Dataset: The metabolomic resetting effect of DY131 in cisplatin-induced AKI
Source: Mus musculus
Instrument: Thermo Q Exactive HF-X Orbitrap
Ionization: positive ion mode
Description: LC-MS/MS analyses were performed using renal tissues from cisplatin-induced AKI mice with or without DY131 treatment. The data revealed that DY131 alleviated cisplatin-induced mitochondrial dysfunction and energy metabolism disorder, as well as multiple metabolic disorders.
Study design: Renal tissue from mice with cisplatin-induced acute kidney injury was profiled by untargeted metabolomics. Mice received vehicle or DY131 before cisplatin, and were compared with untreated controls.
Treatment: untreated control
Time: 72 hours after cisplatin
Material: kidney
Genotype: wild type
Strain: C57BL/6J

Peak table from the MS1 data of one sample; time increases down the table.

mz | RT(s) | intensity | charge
106.1 | 698 | 2.8e4 | -
95.1 | 699 | 4.6e4 | -
260.2 | 699 | 8.9e3 | -
113.1 | 701 | 8.3e4 | -
149.1 | 701 | 2.6e4 | -
233.9 | 701 | 1.0e4 | -
161.0 | 701 | 9.1e3 | -
256.3 | 702 | 8.6e4 | -
352.3 | 702 | 7.1e3 | -
187.1 | 703 | 5.0e4 | -
182.1 | 703 | 2.9e4 | -
213.2 | 704 | 1.9e4 | -
75.1 | 704 | 1.3e4 | -
284.1 | 704 | 1.0e4 | -
192.1 | 704 | 8.2e3 | -
329.2 | 704 | 7.3e3 | -
313.2 | 704 | 7.2e3 | -
113.1 | 705 | 8.8e4 | -
538.2 | 706 | 1.1e4 | -
175.1 | 706 | 8.9e3 | -
208.2 | 707 | 1.7e5 | -
213.2 | 707 | 1.9e4 | -
279.2 | 707 | 8.4e3 | -
433.3 | 707 | 6.5e3 | -
197.0 | 708 | 8.8e3 | -
329.2 | 708 | 5.7e3 | -
194.2 | 709 | 1.2e5 | -
82.1 | 709 | 1.0e4 | -
81.0 | 709 | 9.8e3 | -
231.0 | 709 | 9.7e3 | -
256.3 | 710 | 8.9e4 | -
241.1 | 710 | 1.3e4 | -
295.1 | 710 | 5.1e3 | -
288.3 | 711 | 1.9e5 | -
169.1 | 712 | 1.9e5 | -
338.1 | 712 | 8.0e3 | -
323.2 | 712 | 7.5e3 | -
183.0 | 715 | 1.7e4 | -
